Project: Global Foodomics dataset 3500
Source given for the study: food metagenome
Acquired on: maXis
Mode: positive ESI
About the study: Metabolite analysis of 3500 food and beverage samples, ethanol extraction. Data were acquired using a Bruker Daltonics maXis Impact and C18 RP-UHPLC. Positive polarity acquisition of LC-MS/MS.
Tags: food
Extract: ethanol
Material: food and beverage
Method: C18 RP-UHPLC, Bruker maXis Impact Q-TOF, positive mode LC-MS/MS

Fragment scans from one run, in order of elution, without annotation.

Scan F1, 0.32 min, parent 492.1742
102.055[5%]
104.053[24%]
130.049[3%]
133.031[44%]
135.027[2%]
148.060[8%]
150.058[100%]
151.062[9%]
152.054[5%]
365.104[3%]

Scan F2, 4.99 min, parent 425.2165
425.211[60%]
425.249[100%]

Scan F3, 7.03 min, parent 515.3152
86.097[5%]
104.107[33%]
146.982[18%]
184.074[4%]
313.274[25%]
314.279[4%]
459.249[100%]
460.254[15%]
478.331[7%]
515.314[3%]

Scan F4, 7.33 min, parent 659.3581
184.073[18%]
317.208[2%]
355.215[2%]
365.136[100%]
366.139[24%]

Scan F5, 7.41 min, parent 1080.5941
1060.612[1%]
1080.596[100%]

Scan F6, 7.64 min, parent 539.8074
363.188[3%]
412.722[7%]
413.226[5%]
419.726[3%]
469.267[4%]
469.767[3%]
476.276[4%]
525.807[12%]
526.309[7%]
539.806[100%]

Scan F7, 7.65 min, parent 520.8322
86.097[4%]
104.107[22%]
120.081[1%]
125.000[6%]
184.074[100%]
185.076[4%]
258.111[3%]
341.307[6%]
506.360[5%]
507.363[1%]

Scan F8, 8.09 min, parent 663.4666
133.083[3%]
184.074[4%]
661.437[3%]
663.467[100%]

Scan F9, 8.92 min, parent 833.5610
184.074[25%]
309.281[12%]
310.287[4%]
651.437[4%]
652.460[4%]
653.469[4%]
831.545[5%]
833.565[100%]

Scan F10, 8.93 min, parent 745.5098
184.074[1%]
309.282[2%]
310.285[1%]
311.285[1%]
603.540[1%]
743.487[1%]
745.510[100%]

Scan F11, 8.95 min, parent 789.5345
184.020[4%]
184.074[85%]
185.077[4%]
310.282[6%]
789.537[100%]

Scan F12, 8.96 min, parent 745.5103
184.074[5%]
309.281[2%]
310.281[2%]
311.290[1%]
467.388[1%]
603.545[2%]
604.540[2%]
745.510[100%]

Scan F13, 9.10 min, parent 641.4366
189.114[5%]
641.438[100%]

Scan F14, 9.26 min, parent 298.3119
256.265[16%]
257.268[5%]
298.313[100%]

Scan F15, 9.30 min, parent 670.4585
447.285[5%]
505.331[3%]
622.027[5%]
667.457[10%]
668.433[3%]
670.457[100%]

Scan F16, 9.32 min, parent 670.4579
186.124[4%]
447.292[4%]
622.030[12%]
667.454[12%]
668.465[9%]
670.460[100%]

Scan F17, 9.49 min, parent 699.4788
262.248[3%]
389.250[2%]
447.296[4%]
505.330[4%]
563.389[3%]
621.405[3%]
699.479[100%]

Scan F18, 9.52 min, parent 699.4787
117.092[3%]
389.247[4%]
563.390[3%]
679.470[4%]
699.477[100%]

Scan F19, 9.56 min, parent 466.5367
463.320[10%]
464.322[10%]
466.536[100%]

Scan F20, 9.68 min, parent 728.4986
175.131[3%]
184.075[3%]
313.200[2%]
389.251[3%]
552.499[3%]
563.383[3%]
589.484[3%]
590.492[3%]
599.430[2%]
728.501[100%]

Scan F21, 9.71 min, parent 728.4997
117.091[3%]
175.134[2%]
184.072[2%]
447.291[2%]
505.337[3%]
563.370[2%]
589.489[5%]
599.433[2%]
621.421[3%]
728.499[100%]

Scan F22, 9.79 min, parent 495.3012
184.076[4%]
495.301[100%]

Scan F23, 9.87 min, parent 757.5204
157.103[3%]
184.074[95%]
185.073[4%]
389.249[3%]
447.294[5%]
505.336[6%]
563.382[3%]
621.423[5%]
679.451[2%]
757.520[100%]

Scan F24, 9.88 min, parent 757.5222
117.091[3%]
184.074[65%]
185.078[2%]
186.126[2%]
389.251[2%]
447.297[4%]
505.335[2%]
563.377[3%]
621.423[2%]
757.521[100%]

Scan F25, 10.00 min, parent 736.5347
184.073[1%]
482.310[1%]
574.476[1%]
592.504[1%]
619.473[1%]
717.452[1%]
733.549[1%]
736.535[100%]

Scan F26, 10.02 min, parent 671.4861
184.073[5%]
225.041[4%]
226.045[4%]
313.280[5%]
359.033[5%]
360.032[5%]
361.035[6%]
571.464[7%]
669.466[9%]
671.489[100%]

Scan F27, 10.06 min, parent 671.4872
184.071[6%]
241.192[4%]
259.203[9%]
313.273[7%]
335.222[4%]
571.476[13%]
572.474[4%]
668.448[4%]
669.467[12%]
671.489[100%]

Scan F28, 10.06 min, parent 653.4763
279.232[2%]
319.194[2%]
319.227[6%]
320.228[2%]
335.258[3%]
337.275[2%]
375.248[4%]
615.496[2%]
633.516[2%]
653.477[100%]

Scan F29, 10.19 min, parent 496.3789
188.109[6%]
201.116[74%]
202.120[8%]
216.139[74%]
217.142[15%]
218.121[6%]
233.144[4%]
480.347[13%]
481.355[7%]
494.567[100%]

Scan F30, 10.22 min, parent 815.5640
117.090[3%]
184.076[4%]
389.254[4%]
505.338[5%]
563.376[2%]
621.422[3%]
651.467[2%]
679.462[2%]
813.515[4%]
815.562[100%]

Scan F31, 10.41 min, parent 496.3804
188.109[9%]
216.139[16%]
217.142[2%]
218.118[10%]
234.149[15%]
235.153[4%]
494.482[2%]
494.569[100%]

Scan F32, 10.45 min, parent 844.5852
117.091[2%]
186.124[2%]
389.249[2%]
447.292[3%]
505.341[3%]
563.385[2%]
621.419[2%]
679.460[3%]
737.507[2%]
844.584[100%]

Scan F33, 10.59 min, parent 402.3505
121.064[5%]
136.053[35%]
137.060[100%]
138.066[43%]
149.095[7%]
150.069[12%]
163.077[13%]
177.092[68%]
178.095[11%]
402.350[40%]

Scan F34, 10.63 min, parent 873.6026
117.090[3%]
389.249[2%]
447.289[2%]
505.338[3%]
563.380[3%]
575.506[5%]
621.424[3%]
679.460[3%]
737.502[2%]
873.604[100%]

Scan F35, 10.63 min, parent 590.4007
177.054[2%]
313.276[9%]
337.276[5%]
389.256[3%]
447.294[3%]
496.328[3%]
505.337[5%]
563.376[3%]
588.355[2%]
590.401[100%]

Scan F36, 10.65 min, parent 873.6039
117.091[2%]
186.123[2%]
389.253[2%]
447.295[3%]
505.338[2%]
563.378[4%]
575.506[4%]
621.423[2%]
679.463[3%]
873.604[100%]

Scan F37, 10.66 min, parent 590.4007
247.131[2%]
313.280[4%]
337.272[2%]
371.239[2%]
380.749[2%]
389.248[2%]
447.293[5%]
563.378[3%]
587.539[2%]
590.400[100%]

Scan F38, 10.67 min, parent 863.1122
117.090[74%]
175.134[60%]
389.251[69%]
447.293[100%]
505.335[86%]
563.377[93%]
621.420[84%]
679.461[88%]
737.504[72%]
795.547[50%]

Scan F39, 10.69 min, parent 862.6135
117.091[85%]
175.132[77%]
389.251[77%]
447.292[100%]
505.338[94%]
563.379[99%]
621.420[99%]
679.460[80%]
737.504[75%]
795.544[54%]

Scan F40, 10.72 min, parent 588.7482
157.104[30%]
207.099[30%]
243.212[38%]
261.223[43%]
313.272[100%]
335.254[45%]
447.294[28%]
505.339[47%]
558.018[42%]
563.379[34%]

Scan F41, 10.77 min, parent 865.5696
389.253[28%]
423.276[20%]
441.282[22%]
447.292[30%]
505.337[26%]
563.376[36%]
621.423[29%]
679.460[19%]
862.637[19%]
865.569[100%]

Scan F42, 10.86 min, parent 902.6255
117.090[2%]
389.251[2%]
447.293[3%]
505.335[4%]
563.376[3%]
621.419[4%]
679.462[4%]
737.508[4%]
795.548[2%]
902.625[100%]

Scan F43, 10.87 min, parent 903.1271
117.091[2%]
389.252[3%]
447.292[3%]
505.334[3%]
563.382[3%]
621.421[4%]
679.463[3%]
737.503[3%]
795.548[2%]
903.127[100%]

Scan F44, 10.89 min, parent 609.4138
277.215[2%]
371.243[2%]
389.251[3%]
409.264[2%]
438.291[2%]
447.296[4%]
467.314[2%]
505.337[3%]
563.377[4%]
609.414[100%]

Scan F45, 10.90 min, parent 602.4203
313.201[27%]
317.208[26%]
321.242[26%]
351.225[29%]
389.252[42%]
409.268[32%]
438.285[29%]
447.292[45%]
599.465[100%]
600.469[55%]

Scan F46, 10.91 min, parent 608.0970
380.249[32%]
389.252[61%]
409.266[38%]
438.290[43%]
438.788[43%]
447.292[100%]
467.311[40%]
505.334[69%]
525.353[29%]
563.376[50%]

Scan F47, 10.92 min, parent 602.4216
317.211[29%]
321.238[17%]
371.243[16%]
380.245[21%]
389.252[23%]
438.287[18%]
447.294[30%]
467.310[20%]
599.466[100%]
600.471[56%]

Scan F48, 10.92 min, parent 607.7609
117.091[38%]
351.225[30%]
389.248[45%]
409.267[69%]
438.795[35%]
447.295[100%]
467.309[37%]
505.337[65%]
563.381[48%]
564.375[37%]

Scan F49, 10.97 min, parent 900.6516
117.092[86%]
175.132[73%]
389.255[70%]
447.293[85%]
505.337[85%]
563.380[96%]
621.416[94%]
679.467[100%]
737.508[59%]
897.751[68%]

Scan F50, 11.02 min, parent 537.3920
207.103[5%]
208.103[5%]
250.255[4%]
262.254[49%]
263.260[9%]
280.263[13%]
282.278[5%]
318.792[4%]
381.797[3%]
537.392[100%]

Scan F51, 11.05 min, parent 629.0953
371.239[2%]
380.244[2%]
389.250[2%]
409.267[3%]
438.286[3%]
447.292[3%]
505.337[4%]
563.379[3%]
621.422[3%]
629.095[100%]

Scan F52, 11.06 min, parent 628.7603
117.092[2%]
389.250[4%]
409.268[3%]
438.288[1%]
447.293[3%]
467.309[2%]
505.337[3%]
563.381[2%]
621.417[3%]
628.762[100%]

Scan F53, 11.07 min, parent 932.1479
186.124[2%]
447.292[2%]
505.336[2%]
563.380[2%]
621.417[3%]
679.460[3%]
737.504[4%]
795.545[2%]
853.587[2%]
932.148[100%]

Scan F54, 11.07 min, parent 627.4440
380.249[60%]
389.250[80%]
409.268[82%]
438.283[48%]
447.293[94%]
496.325[44%]
505.335[95%]
563.376[80%]
621.418[85%]
624.035[100%]

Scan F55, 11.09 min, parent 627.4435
380.247[53%]
389.250[79%]
409.270[52%]
438.287[47%]
447.293[100%]
496.325[40%]
505.339[60%]
563.383[55%]
621.419[97%]
624.034[65%]

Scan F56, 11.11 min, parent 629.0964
380.247[2%]
389.254[3%]
409.267[2%]
438.287[2%]
447.294[4%]
496.332[2%]
505.334[3%]
563.378[3%]
621.419[3%]
629.096[100%]

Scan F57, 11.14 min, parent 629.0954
380.248[3%]
409.269[2%]
438.288[2%]
438.792[2%]
447.296[4%]
467.310[2%]
505.335[2%]
563.379[4%]
621.418[3%]
629.095[100%]

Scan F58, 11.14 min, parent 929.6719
117.090[59%]
157.122[53%]
447.296[87%]
505.337[80%]
563.378[74%]
621.421[100%]
679.462[95%]
737.500[93%]
795.550[63%]
853.587[52%]

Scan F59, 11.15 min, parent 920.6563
117.091[100%]
175.133[49%]
389.253[50%]
447.293[55%]
505.335[58%]
563.379[62%]
621.419[52%]
679.461[52%]
737.503[44%]
795.548[47%]

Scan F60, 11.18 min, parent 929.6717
117.090[62%]
157.122[55%]
186.124[58%]
389.251[76%]
447.290[58%]
505.334[90%]
563.379[100%]
621.423[96%]
679.462[82%]
737.507[78%]

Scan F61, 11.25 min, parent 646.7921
117.091[26%]
371.239[33%]
380.247[45%]
389.249[52%]
438.290[51%]
447.294[100%]
467.307[31%]
496.333[27%]
505.335[56%]
621.421[55%]

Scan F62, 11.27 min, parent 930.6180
117.089[7%]
233.173[5%]
533.333[5%]
649.436[6%]
762.499[9%]
763.510[7%]
927.291[5%]
927.679[31%]
928.674[23%]
930.619[100%]

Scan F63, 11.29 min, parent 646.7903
371.241[41%]
380.244[73%]
389.250[67%]
438.288[89%]
447.293[100%]
467.316[61%]
505.338[47%]
525.850[54%]
563.375[67%]
621.421[73%]

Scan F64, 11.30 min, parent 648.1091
380.247[2%]
389.251[3%]
409.267[3%]
409.773[2%]
438.288[2%]
447.294[3%]
505.332[2%]
563.379[2%]
621.419[3%]
648.108[100%]

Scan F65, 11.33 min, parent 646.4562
380.247[68%]
389.254[88%]
409.268[72%]
438.285[61%]
447.295[100%]
448.299[41%]
496.330[57%]
505.334[74%]
563.380[74%]
621.420[66%]

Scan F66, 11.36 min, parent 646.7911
313.201[48%]
380.248[56%]
389.250[66%]
409.269[88%]
438.289[73%]
447.295[100%]
467.310[74%]
505.336[51%]
563.382[77%]
621.418[73%]

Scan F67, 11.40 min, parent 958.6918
175.132[50%]
389.253[57%]
447.295[47%]
505.337[55%]
563.381[52%]
621.420[67%]
679.462[100%]
737.502[68%]
795.545[65%]
853.588[42%]

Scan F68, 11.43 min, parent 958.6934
117.091[65%]
233.174[47%]
389.252[60%]
447.296[45%]
505.338[54%]
563.376[99%]
621.418[72%]
679.460[88%]
737.506[100%]
795.544[67%]

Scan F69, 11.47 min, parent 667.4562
195.087[4%]
351.232[3%]
389.254[4%]
438.288[5%]
467.305[4%]
496.332[4%]
563.375[5%]
648.104[3%]
648.451[4%]
667.454[100%]

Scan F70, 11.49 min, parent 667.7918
380.247[3%]
389.252[5%]
438.291[5%]
447.295[3%]
467.307[3%]
496.333[4%]
505.334[4%]
621.418[5%]
665.507[2%]
667.791[100%]

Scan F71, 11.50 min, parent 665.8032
313.197[44%]
380.245[52%]
389.249[65%]
409.265[65%]
438.285[56%]
447.294[66%]
467.311[81%]
496.336[56%]
505.336[100%]
621.421[95%]

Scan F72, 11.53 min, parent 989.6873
505.337[2%]
563.379[3%]
621.417[4%]
679.459[3%]
737.501[3%]
738.511[2%]
795.541[3%]
853.588[2%]
911.624[2%]
989.689[100%]

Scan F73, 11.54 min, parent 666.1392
313.199[42%]
380.250[58%]
409.268[100%]
409.773[45%]
438.291[57%]
447.294[45%]
467.305[48%]
496.332[37%]
563.385[39%]
621.419[47%]

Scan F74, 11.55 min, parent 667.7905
380.248[2%]
389.249[3%]
409.264[2%]
438.290[4%]
447.293[3%]
496.832[3%]
505.335[2%]
563.376[2%]
621.423[2%]
667.791[100%]

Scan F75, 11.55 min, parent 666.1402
380.242[58%]
389.249[76%]
409.265[64%]
438.293[93%]
447.298[100%]
467.312[55%]
496.328[59%]
505.343[60%]
563.377[82%]
621.421[91%]

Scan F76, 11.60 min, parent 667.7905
380.247[3%]
389.252[3%]
409.266[2%]
438.290[4%]
447.295[3%]
496.331[3%]
505.335[4%]
525.353[2%]
563.380[2%]
667.790[100%]

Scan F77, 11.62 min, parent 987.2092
117.091[51%]
175.133[50%]
186.124[44%]
447.299[54%]
505.338[48%]
563.380[69%]
621.423[46%]
679.462[100%]
737.503[69%]
795.546[45%]

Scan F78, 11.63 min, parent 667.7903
380.246[2%]
389.252[3%]
409.266[3%]
438.289[3%]
447.291[3%]
467.313[2%]
496.330[2%]
505.336[2%]
621.420[2%]
667.790[100%]

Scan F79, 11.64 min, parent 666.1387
117.091[48%]
380.247[53%]
389.252[79%]
409.268[84%]
438.287[87%]
447.295[100%]
467.310[83%]
505.337[91%]
563.379[71%]
621.417[95%]

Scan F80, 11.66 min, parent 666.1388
313.197[62%]
380.246[66%]
389.252[73%]
409.266[70%]
438.290[88%]
447.296[91%]
467.311[100%]
496.331[65%]
505.335[71%]
563.379[63%]

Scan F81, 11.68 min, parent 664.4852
389.255[72%]
409.270[79%]
438.290[84%]
447.294[100%]
467.312[98%]
467.814[64%]
496.335[59%]
505.336[64%]
563.375[59%]
621.422[54%]

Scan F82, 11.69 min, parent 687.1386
438.292[9%]
496.325[6%]
621.411[6%]
667.459[23%]
667.786[23%]
668.126[17%]
668.463[5%]
679.456[4%]
685.437[75%]
687.135[100%]

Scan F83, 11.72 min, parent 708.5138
439.207[18%]
495.269[68%]
496.272[24%]
551.330[82%]
552.335[33%]
607.393[100%]
608.394[51%]
609.397[9%]
663.458[80%]
664.458[46%]

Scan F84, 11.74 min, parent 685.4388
609.401[1%]
685.438[100%]

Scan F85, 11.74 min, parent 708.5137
439.206[13%]
495.267[72%]
496.271[24%]
551.330[94%]
552.334[41%]
607.393[100%]
608.396[45%]
663.456[89%]
664.459[44%]
665.461[11%]

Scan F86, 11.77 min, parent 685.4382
685.439[100%]

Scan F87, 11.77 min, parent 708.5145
439.204[12%]
495.267[81%]
496.272[25%]
551.331[100%]
552.333[37%]
607.394[99%]
608.397[46%]
663.456[79%]
664.460[41%]
665.461[9%]

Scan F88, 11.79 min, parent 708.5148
439.206[17%]
495.268[88%]
496.273[26%]
551.331[100%]
552.334[37%]
607.394[93%]
608.397[43%]
663.456[73%]
664.459[40%]
665.462[9%]

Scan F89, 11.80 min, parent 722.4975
495.266[10%]
496.271[3%]
551.330[11%]
552.336[4%]
607.393[12%]
608.395[5%]
663.457[7%]
664.458[4%]
685.439[100%]
686.441[32%]

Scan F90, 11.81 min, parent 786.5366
123.093[11%]
124.087[100%]
125.083[22%]
128.107[14%]
495.267[11%]
551.333[10%]
607.393[16%]
608.397[8%]
663.453[12%]
664.462[6%]

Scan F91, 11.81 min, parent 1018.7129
117.093[2%]
157.122[3%]
447.299[2%]
621.420[3%]
679.464[3%]
737.501[3%]
795.544[2%]
853.585[2%]
1016.735[3%]
1018.709[100%]

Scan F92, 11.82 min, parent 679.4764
380.247[32%]
409.269[38%]
438.292[48%]
447.294[44%]
467.309[58%]
495.266[97%]
496.332[39%]
551.331[100%]
607.393[57%]
663.461[46%]

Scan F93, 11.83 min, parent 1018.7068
175.132[3%]
215.148[3%]
447.293[3%]
505.332[3%]
679.464[3%]
737.507[4%]
795.538[3%]
853.601[3%]
911.633[2%]
1018.708[100%]

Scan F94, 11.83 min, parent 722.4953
495.266[6%]
496.269[4%]
551.328[12%]
552.334[5%]
607.393[11%]
608.396[4%]
663.453[8%]
664.454[3%]
685.439[100%]
686.442[25%]

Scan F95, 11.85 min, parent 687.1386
389.252[2%]
409.271[3%]
438.288[3%]
447.293[2%]
467.309[3%]
496.329[2%]
621.423[2%]
679.464[3%]
685.439[29%]
687.139[100%]

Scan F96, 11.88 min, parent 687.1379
380.248[3%]
409.268[3%]
438.290[3%]
447.292[2%]
467.313[3%]
496.331[2%]
505.337[2%]
679.463[2%]
685.437[13%]
687.138[100%]

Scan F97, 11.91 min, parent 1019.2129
157.121[2%]
447.297[2%]
563.382[2%]
621.421[3%]
679.459[2%]
737.499[2%]
795.547[2%]
853.582[2%]
1017.690[3%]
1019.213[100%]

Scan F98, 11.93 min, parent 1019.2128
447.297[3%]
505.334[2%]
563.374[2%]
621.422[3%]
679.462[2%]
737.504[2%]
795.549[2%]
1017.237[2%]
1017.684[3%]
1019.212[100%]

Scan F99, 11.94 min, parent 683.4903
389.251[39%]
409.270[39%]
438.289[32%]
447.292[37%]
467.308[39%]
467.813[41%]
505.337[30%]
615.497[100%]
616.500[54%]
621.419[30%]

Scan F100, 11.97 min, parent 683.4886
389.253[23%]
409.269[37%]
409.770[22%]
438.291[30%]
447.293[30%]
467.311[26%]
496.334[28%]
525.351[22%]
615.499[100%]
616.506[40%]

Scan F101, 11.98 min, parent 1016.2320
186.125[59%]
447.297[81%]
505.337[67%]
563.381[91%]
679.466[100%]
737.509[78%]
795.544[77%]
853.595[74%]
911.636[63%]
1016.235[64%]

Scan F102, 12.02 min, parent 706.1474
438.283[5%]
551.326[7%]
607.391[6%]
641.514[56%]
642.521[21%]
663.447[8%]
687.140[7%]
687.480[6%]
702.501[5%]
706.150[100%]

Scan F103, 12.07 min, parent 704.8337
438.287[64%]
467.308[47%]
467.814[62%]
496.335[88%]
525.349[66%]
621.427[58%]
641.511[100%]
679.464[56%]
702.490[54%]
702.990[51%]

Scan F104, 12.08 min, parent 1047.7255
99.082[3%]
115.072[2%]
157.107[2%]
175.130[2%]
621.425[3%]
679.453[3%]
680.469[2%]
737.510[3%]
795.546[2%]
1047.729[100%]

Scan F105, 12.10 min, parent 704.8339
380.245[46%]
389.253[55%]
409.273[47%]
438.290[67%]
438.787[47%]
467.316[64%]
467.812[47%]
496.335[80%]
641.514[100%]
679.463[68%]

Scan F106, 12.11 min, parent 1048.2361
157.105[2%]
447.299[3%]
563.379[2%]
679.463[2%]
737.502[2%]
795.545[2%]
853.589[2%]
969.674[2%]
1046.705[10%]
1048.233[100%]

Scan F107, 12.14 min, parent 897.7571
321.241[11%]
322.243[2%]
577.517[3%]
594.523[2%]
615.507[3%]
616.499[3%]
641.510[5%]
642.510[3%]
706.482[2%]
897.756[100%]

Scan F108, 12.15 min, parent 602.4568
188.108[7%]
204.103[14%]
348.159[6%]
355.152[8%]
390.212[7%]
446.277[5%]
516.354[5%]
544.365[5%]
602.457[100%]

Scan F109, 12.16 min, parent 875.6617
307.261[2%]
309.281[3%]
872.581[4%]
872.675[2%]
872.738[2%]
873.107[2%]
873.628[2%]
875.661[100%]

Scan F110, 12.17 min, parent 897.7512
321.213[2%]
321.242[8%]
322.243[2%]
577.523[3%]
578.527[2%]
615.499[4%]
616.499[2%]
641.517[6%]
642.518[2%]
897.756[100%]

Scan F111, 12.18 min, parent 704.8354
389.254[58%]
409.269[100%]
438.292[86%]
447.291[79%]
467.308[76%]
496.333[90%]
525.350[58%]
563.380[63%]
621.421[72%]
679.462[57%]

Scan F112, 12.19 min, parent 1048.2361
621.423[2%]
679.461[2%]
737.507[3%]
795.550[3%]
853.596[2%]
911.632[2%]
969.680[2%]
1045.758[1%]
1046.704[2%]
1048.233[100%]

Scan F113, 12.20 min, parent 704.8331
389.252[55%]
409.270[80%]
438.293[100%]
447.296[61%]
467.310[66%]
496.331[80%]
505.339[64%]
525.352[60%]
621.420[45%]
679.465[81%]

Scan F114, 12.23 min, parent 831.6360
309.266[1%]
706.483[1%]
831.636[100%]

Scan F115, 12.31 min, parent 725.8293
496.327[4%]
552.329[4%]
679.453[5%]
685.438[17%]
686.434[6%]
706.159[17%]
706.492[13%]
706.818[8%]
725.829[100%]

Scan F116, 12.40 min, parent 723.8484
409.266[55%]
438.288[55%]
438.790[32%]
467.309[77%]
467.810[51%]
496.314[39%]
525.850[54%]
554.373[49%]
685.440[100%]
686.444[48%]

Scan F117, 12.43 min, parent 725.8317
409.270[2%]
409.772[2%]
438.293[3%]
447.294[2%]
467.308[2%]
467.816[2%]
496.334[2%]
525.347[2%]
685.435[3%]
725.833[100%]

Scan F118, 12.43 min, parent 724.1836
380.239[53%]
389.245[100%]
409.269[60%]
438.287[63%]
438.788[65%]
447.293[49%]
496.327[94%]
554.375[64%]
621.425[55%]
685.440[91%]
